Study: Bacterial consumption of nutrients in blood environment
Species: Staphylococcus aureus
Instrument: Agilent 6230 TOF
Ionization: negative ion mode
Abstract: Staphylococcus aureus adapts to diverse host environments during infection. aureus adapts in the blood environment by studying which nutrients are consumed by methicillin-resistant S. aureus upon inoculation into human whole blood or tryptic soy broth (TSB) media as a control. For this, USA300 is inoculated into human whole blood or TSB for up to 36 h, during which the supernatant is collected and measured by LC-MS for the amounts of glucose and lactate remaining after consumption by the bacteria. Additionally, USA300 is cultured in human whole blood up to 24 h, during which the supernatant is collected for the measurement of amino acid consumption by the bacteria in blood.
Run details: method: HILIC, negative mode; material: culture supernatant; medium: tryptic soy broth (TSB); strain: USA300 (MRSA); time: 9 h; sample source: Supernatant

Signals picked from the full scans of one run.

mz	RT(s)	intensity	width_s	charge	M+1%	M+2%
453.102	271	1.7e4	14	-	-	-
369.164	271	1.5e4	17	-	-	-
342.161	271	1.4e4	11	-	-	-
527.077	271	1.2e4	14	-	-	-
290.128	271	1.1e4	14	-	-	-
730.337	271	7.0e3	9	-	-	-
564.308	271	6.8e3	33	-	-	-
503.252	271	6.7e3	22	-	-	-
385.150	271	6.3e3	12	-	-	-
697.343	271	5.6e3	7	-	-	-
421.208	272	2.5e4	13	-	-	-
593.226	272	1.9e4	18	-	-	-
287.128	272	1.7e4	6	-	-	-
781.399	272	1.6e4	13	1	54	-
422.129	272	1.6e4	9	-	-	-
345.168	272	1.4e4	14	-	-	-
696.352	272	1.2e4	14	-	-	-
381.098	272	1.1e4	5	-	-	-
423.198	272	9.8e3	15	-	-	-
461.087	272	9.7e3	15	-	-	-
487.229	272	9.4e3	5	-	-	-
491.226	272	9.2e3	13	-	-	-
258.068	272	8.2e3	16	-	-	-
306.918	272	6.4e3	18	-	-	-
558.286	272	6.4e3	28	-	-	-
682.277	272	6.0e3	5	-	-	-
611.292	272	5.2e3	7	-	-	-
888.270	273	4.2e4	13	1	48	21
932.233	273	2.1e4	15	1	46	-
601.248	273	1.8e4	16	-	-	-
348.166	273	1.7e4	16	-	-	-
384.152	273	1.5e4	9	-	-	-
732.386	273	7.7e3	25	-	-	-
686.340	273	6.9e3	11	-	-	-
765.366	273	6.0e3	10	-	-	-
910.252	274	3.1e4	13	1	40	19
443.631	274	1.2e4	14	-	-	-
272.075	274	1.1e4	54	-	-	-
602.269	274	6.6e3	14	-	-	-
691.238	275	2.9e4	12	1	37	-
381.191	275	2.2e4	9	-	-	-
642.296	275	1.1e4	20	-	-	-
753.237	275	1.1e4	17	-	-	-
954.215	275	1.1e4	18	-	-	-
512.232	275	6.6e3	13	-	-	-
569.245	275	5.8e3	16	-	-	-
504.190	275	5.6e3	7	-	-	-
489.263	276	3.1e4	7	-	-	-
387.127	276	2.0e4	20	-	-	-
713.216	276	1.4e4	12	-	-	-
459.240	276	9.9e3	6	-	-	-
494.233	276	8.9e3	22	-	-	-
575.322	276	8.0e3	12	-	-	-
798.406	276	7.2e3	14	-	-	-
111.866	276	5.9e3	8	-	-	-
758.248	277	1.7e4	6	1	34	-
472.206	277	1.5e4	12	-	-	-
531.232	277	1.2e4	4	-	-	-
434.156	277	1.1e4	43	-	-	-
341.105	277	1.1e4	13	-	-	-
130.086	277	9.0e3	28	-	-	-
371.145	277	8.1e3	13	-	-	-
775.216	277	6.7e3	12	-	-	-
176.091	277	6.4e3	26	-	-	-
355.126	278	1.2e4	22	-	-	-
439.189	278	1.1e4	21	-	-	-
662.259	278	1.1e4	4	-	-	-
331.167	278	1.0e4	6	-	-	-
284.094	278	1.0e4	25	-	-	-
495.224	278	9.4e3	16	-	-	-
266.113	279	1.9e4	5	-	-	-
304.078	279	1.9e4	6	-	-	-
405.206	279	1.2e4	8	-	-	-
303.147	279	8.6e3	10	-	-	-
557.272	279	7.0e3	9	-	-	-
378.918	279	6.7e3	19	-	-	-
306.019	279	6.7e3	12	-	-	-
549.250	279	5.3e3	9	-	-	-
386.150	280	1.9e4	37	-	-	-
404.203	280	1.3e4	15	-	-	-
349.100	280	1.2e4	7	-	-	-
494.228	280	7.6e3	34	-	-	-
541.247	280	7.4e3	10	-	-	-
286.948	280	5.5e3	10	-	-	-
412.172	281	4.6e4	47	-	-	-
311.098	281	2.4e4	10	-	-	-
365.161	281	2.3e4	6	-	-	-
357.131	281	2.3e4	27	-	-	-
725.140	281	1.7e4	13	1	31	-
490.181	281	1.5e4	19	-	-	-
413.169	281	1.4e4	17	-	-	-
236.089	281	8.2e3	13	-	-	-
621.222	281	6.1e3	8	-	-	-
238.930	281	6.1e3	7	-	-	-
255.061	281	6.1e3	7	-	-	-
354.129	282	4.6e4	24	-	-	-
186.017	282	2.6e4	11	-	-	-
275.121	282	2.1e4	7	-	-	-
197.962	282	1.2e4	45	-	-	-
313.076	282	1.0e4	11	-	-	-
150.041	282	9.4e3	6	-	-	-
188.016	282	9.1e3	8	-	-	-
240.095	282	8.6e3	11	-	-	-
845.271	282	6.5e3	6	-	-	-
783.101	282	6.1e3	7	-	-	-
492.235	282	5.8e3	7	-	-	-
703.158	283	4.2e4	13	1	34	-
415.200	283	1.9e4	25	-	-	-
490.189	283	1.7e4	11	-	-	-
427.189	283	1.5e4	20	-	-	-
506.242	283	1.1e4	4	-	-	-
247.967	283	6.5e3	7	-	-	-
548.280	283	6.2e3	5	-	-	-
600.298	283	5.6e3	7	-	-	-
632.296	284	4.8e4	8	-	-	-
132.924	284	4.3e4	7	-	-	-
229.118	284	3.6e4	5	-	-	-
339.167	284	2.2e4	37	-	-	-
395.161	284	1.6e4	7	-	-	-
524.245	284	1.2e4	17	-	-	-
184.019	284	1.0e4	19	-	-	-
389.122	285	3.8e4	7	-	-	-
442.184	285	2.1e4	9	-	-	-
803.434	285	5.8e3	9	-	-	-
146.922	285	5.5e3	5	-	-	-
299.082	286	8.7e3	7	-	-	-
284.999	286	8.4e3	8	-	-	-
479.134	286	7.4e3	5	-	-	-
488.264	287	2.9e4	12	-	-	-
451.230	287	2.3e4	40	-	-	-
335.088	287	1.3e4	32	-	-	-
341.123	287	9.2e3	5	-	-	-
694.272	287	8.7e3	71	-	-	-
236.033	287	8.7e3	4	-	-	-
466.137	288	1.4e4	14	-	-	-
808.304	288	1.4e4	5	-	-	-
660.281	288	7.0e3	4	-	-	-
558.288	288	6.9e3	10	-	-	-
535.237	288	6.2e3	11	-	-	-
550.286	288	6.1e3	5	-	-	-
487.114	289	2.1e4	4	-	-	-
607.217	289	1.9e4	11	-	-	-
329.029	289	1.8e4	5	-	-	-
303.007	289	1.4e4	4	-	-	-
498.146	289	1.2e4	4	-	-	-
273.103	289	7.3e3	9	-	-	-
171.005	290	4.8e4	11	-	-	-
249.087	290	3.5e4	4	-	-	-
586.268	290	3.3e4	13	-	-	-
403.114	290	3.0e4	13	-	-	-
294.118	290	2.2e4	36	-	-	-
587.264	290	1.4e4	9	-	-	-
752.404	290	1.4e4	16	-	-	-
327.123	291	3.8e4	25	-	-	-
390.180	291	3.2e4	21	-	-	-
275.071	291	2.5e4	14	-	-	-
519.260	291	2.2e4	13	-	-	-
219.077	291	2.2e4	7	-	-	-
272.122	291	2.2e4	5	-	-	-
604.325	291	1.4e4	8	-	-	-
531.216	291	1.3e4	16	-	-	-
275.118	291	1.1e4	13	-	-	-
614.304	291	9.8e3	20	-	-	-
627.402	292	4.0e4	13	1	37	-
455.226	292	3.8e4	4	-	-	-
221.091	292	3.6e4	15	-	-	-
475.241	292	3.2e4	5	-	-	-
238.096	292	2.8e4	25	-	-	-
402.157	292	2.7e4	5	-	-	-
403.217	292	2.6e4	25	-	-	-
427.181	292	2.5e4	14	-	-	-
287.077	292	2.4e4	8	-	-	-
560.313	292	2.4e4	15	-	-	-
255.057	292	2.4e4	8	-	-	-
501.240	292	2.2e4	21	-	-	-
458.199	292	2.1e4	37	-	-	-
481.236	292	1.9e4	29	-	-	-
180.972	292	1.8e4	5	-	-	-
596.287	292	1.7e4	54	-	-	-
320.153	292	1.7e4	8	-	-	-
232.059	292	1.6e4	6	-	-	-
544.302	292	1.6e4	5	-	-	-
466.143	292	1.6e4	17	-	-	-
685.389	292	1.3e4	17	1	52	-
520.267	292	1.3e4	15	-	-	-
638.330	292	1.2e4	7	-	-	-
726.467	292	1.0e4	8	-	-	-
766.497	292	1.0e4	8	-	-	-
756.474	292	1.0e4	5	-	-	-
220.072	292	9.5e3	18	-	-	-
348.149	292	9.4e3	5	-	-	-
444.195	293	4.8e4	34	-	-	-
269.108	293	4.8e4	20	-	-	-
488.276	293	4.6e4	10	-	-	-
363.184	293	4.6e4	32	-	-	-
523.238	293	4.3e4	25	-	-	-
451.235	293	4.1e4	12	1	28	-
232.120	293	4.1e4	8	-	-	-
465.243	293	4.0e4	49	1	27	-
456.231	293	3.9e4	5	-	-	-
345.125	293	3.7e4	22	-	-	-
357.154	293	3.2e4	4	-	-	-
202.118	293	3.0e4	13	-	-	-
311.047	293	2.8e4	20	-	-	-
381.193	293	2.7e4	5	-	-	-
477.262	293	2.5e4	4	-	-	-
524.339	293	2.3e4	14	-	-	-
483.220	293	2.1e4	22	-	-	-
539.140	293	2.1e4	16	-	-	-
645.364	293	1.8e4	14	1	41	-
262.126	293	1.3e4	13	-	-	-
385.238	293	1.2e4	16	-	-	-
609.295	293	1.0e4	14	-	-	-
598.285	293	9.4e3	54	-	-	-
289.080	293	9.0e3	6	-	-	-
694.446	293	7.7e3	11	-	-	-
379.207	294	4.6e4	4	-	-	-
398.173	294	4.2e4	5	-	-	-
440.193	294	3.6e4	9	-	-	-
430.179	294	2.9e4	4	-	-	-
270.096	294	2.6e4	7	-	-	-
476.225	294	1.1e4	13	-	-	-
314.176	294	1.1e4	5	-	-	-
781.517	295	1.9e4	4	-	-	-
316.044	295	1.7e4	5	-	-	-
529.260	295	1.5e4	4	-	-	-
542.295	295	1.4e4	8	-	-	-
218.040	296	1.9e4	7	-	-	-
543.249	296	1.0e4	12	-	-	-
579.320	297	4.6e4	12	-	-	-
407.189	297	3.1e4	8	-	-	-
586.289	297	2.7e4	11	-	-	-
613.308	297	2.2e4	20	-	-	-
562.300	297	2.1e4	5	-	-	-
718.412	297	2.1e4	17	-	-	-
585.281	297	1.9e4	17	-	-	-
685.379	297	1.8e4	5	-	-	-
592.302	297	1.7e4	9	-	-	-
566.284	297	1.6e4	13	-	-	-
619.325	297	1.4e4	4	-	-	-
651.343	297	1.2e4	11	-	-	-
653.345	297	1.1e4	5	-	-	-
593.306	297	1.1e4	5	-	-	-
521.238	297	9.2e3	19	-	-	-
776.454	298	4.6e4	6	1	44	-
443.249	298	4.1e4	17	-	-	-
507.249	298	3.8e4	13	-	-	-
574.349	298	3.5e4	11	-	-	-
424.127	298	3.4e4	7	-	-	-
519.262	298	3.0e4	12	-	-	-
671.396	298	2.8e4	19	1	42	-
478.210	298	2.7e4	4	-	-	-
547.300	298	2.6e4	20	-	-	-
548.299	298	2.5e4	12	-	-	-
493.235	298	2.5e4	42	-	-	-
319.111	298	2.5e4	7	-	-	-
399.219	298	2.4e4	17	-	-	-
469.228	298	2.4e4	12	-	-	-
509.249	298	2.3e4	8	-	-	-
661.380	298	2.3e4	10	-	-	-
696.426	298	1.9e4	13	-	-	-
385.167	298	1.9e4	4	-	-	-
534.287	298	1.9e4	15	-	-	-
620.321	298	1.9e4	4	-	-	-
403.168	298	1.8e4	6	-	-	-
451.124	298	1.7e4	10	-	-	-
458.187	298	1.6e4	4	-	-	-
606.311	298	1.6e4	9	-	-	-
502.248	298	1.6e4	14	-	-	-
508.259	298	1.6e4	13	-	-	-
751.385	298	1.5e4	4	-	-	-
624.320	298	1.5e4	5	-	-	-
601.256	298	1.5e4	4	-	-	-
782.415	298	1.3e4	4	-	-	-
625.296	298	1.3e4	8	-	-	-
603.360	298	1.3e4	13	-	-	-
608.294	298	1.3e4	15	-	-	-
436.214	298	1.2e4	11	-	-	-
636.324	298	1.1e4	15	-	-	-
535.257	298	1.1e4	10	-	-	-
597.286	298	1.1e4	48	-	-	-
594.306	298	1.1e4	6	-	-	-
683.345	298	1.1e4	5	-	-	-
537.231	298	1.1e4	9	-	-	-
628.310	298	1.1e4	13	-	-	-
663.363	298	1.0e4	15	-	-	-
697.417	298	9.9e3	7	-	-	-
675.370	298	9.6e3	5	-	-	-
735.392	299	4.0e4	6	1	56	-
417.263	299	3.3e4	5	-	-	-
410.241	299	3.2e4	14	-	-	-
538.355	299	2.2e4	8	-	-	-
604.308	299	2.1e4	8	-	-	-
529.253	299	2.1e4	6	-	-	-
610.298	299	1.9e4	19	-	-	-
423.198	299	1.8e4	4	-	-	-
578.296	299	1.5e4	17	-	-	-
703.388	299	9.7e3	12	-	-	-
689.373	299	8.9e3	20	-	-	-
370.151	300	4.2e4	8	-	-	-
382.178	300	3.1e4	7	-	-	-
479.238	300	2.8e4	9	-	-	-
130.086	300	2.4e4	10	-	-	-
317.091	300	2.4e4	27	-	-	-
616.241	300	2.0e4	6	-	-	-
238.100	300	2.0e4	6	-	-	-
341.130	300	1.9e4	15	-	-	-
372.146	300	1.8e4	7	-	-	-
303.086	300	1.6e4	7	-	-	-
461.083	300	1.5e4	5	-	-	-
396.034	300	1.4e4	4	-	-	-
371.160	300	1.3e4	4	-	-	-
345.038	300	9.3e3	7	-	-	-
230.011	301	4.0e4	8	-	-	-
373.211	301	2.9e4	8	-	-	-
313.094	301	2.5e4	8	-	-	-
422.190	301	2.2e4	14	-	-	-
626.296	301	2.1e4	15	-	-	-
166.062	301	1.9e4	5	-	-	-
659.255	301	1.9e4	4	-	-	-
228.142	301	1.7e4	13	-	-	-
351.180	301	1.7e4	8	-	-	-
550.353	301	1.5e4	5	-	-	-
655.177	301	1.5e4	7	-	-	-
339.161	301	1.5e4	9	-	-	-
455.103	301	1.3e4	12	-	-	-
729.275	301	1.2e4	4	-	-	-
655.260	301	1.1e4	4	-	-	-
226.081	301	1.1e4	4	-	-	-
391.106	301	1.0e4	8	-	-	-
667.383	301	8.9e3	4	-	-	-
290.127	301	8.8e3	5	-	-	-
379.173	302	4.8e4	9	-	-	-
308.110	302	4.7e4	13	-	-	-
346.075	302	4.5e4	5	1	22	36
669.394	302	4.3e4	12	-	-	-
422.133	302	4.3e4	4	-	-	-
270.143	302	3.3e4	5	-	-	-
621.196	302	3.0e4	8	-	-	-
310.100	302	2.8e4	11	-	-	-
251.028	302	2.7e4	6	-	-	-
386.142	302	2.7e4	22	-	-	-
541.141	302	2.1e4	13	-	-	-
173.011	302	2.0e4	5	-	-	-
291.116	302	1.8e4	9	-	-	-
342.123	302	1.8e4	17	-	-	-
250.102	302	1.8e4	9	-	-	-
306.115	302	1.6e4	4	-	-	-
176.090	302	1.6e4	10	-	-	-
222.045	302	1.3e4	6	-	-	-
258.021	302	1.2e4	5	-	-	-
200.028	302	1.0e4	4	-	-	-
299.047	303	4.5e4	6	-	-	-
491.236	303	4.0e4	4	-	-	-
440.200	303	3.9e4	8	-	-	-
355.138	303	3.6e4	15	-	-	-
514.311	303	3.4e4	17	-	-	-
251.107	303	3.1e4	18	-	-	-
137.034	303	2.5e4	6	-	-	-
202.070	303	2.4e4	5	-	-	-
511.238	303	2.3e4	20	-	-	-
184.020	303	1.8e4	6	-	-	-
580.304	303	1.6e4	5	-	-	-
215.137	303	1.5e4	7	-	-	-
183.039	303	1.4e4	5	-	-	-
612.288	303	1.3e4	9	-	-	-
628.298	303	1.2e4	5	-	-	-
320.144	303	1.2e4	8	-	-	-
614.389	303	1.0e4	19	-	-	-
274.107	303	1.0e4	6	-	-	-
494.237	303	1.0e4	16	-	-	-
188.054	303	9.0e3	4	-	-	-
505.236	304	4.4e4	5	-	-	-
538.265	304	4.4e4	13	-	-	-
260.038	304	3.7e4	5	-	-	-
495.209	304	3.6e4	7	-	-	-
474.282	304	3.4e4	15	-	-	-
572.302	304	3.2e4	6	-	-	-
467.218	304	3.1e4	8	-	-	-
407.183	304	2.9e4	4	-	-	-
246.026	304	2.5e4	9	-	-	-
410.110	304	2.2e4	6	-	-	-
194.048	304	2.0e4	11	-	-	-
174.076	304	2.0e4	10	-	-	-
591.322	304	2.0e4	19	-	-	-
705.225	304	1.9e4	5	-	-	-
594.276	304	1.8e4	7	-	-	-
496.309	304	1.7e4	19	-	-	-
624.302	304	1.4e4	10	-	-	-
176.055	304	1.1e4	9	-	-	-
707.359	304	1.0e4	11	-	-	-
803.433	304	9.1e3	9	-	-	-
653.359	304	8.4e3	6	-	-	-
477.251	305	4.8e4	4	-	-	-
518.225	305	4.4e4	4	-	-	-
497.220	305	3.9e4	14	-	-	-
331.183	305	3.9e4	8	-	-	-
331.113	305	3.7e4	11	-	-	-
617.377	305	3.5e4	11	1	44	-
439.200	305	3.3e4	7	-	-	-
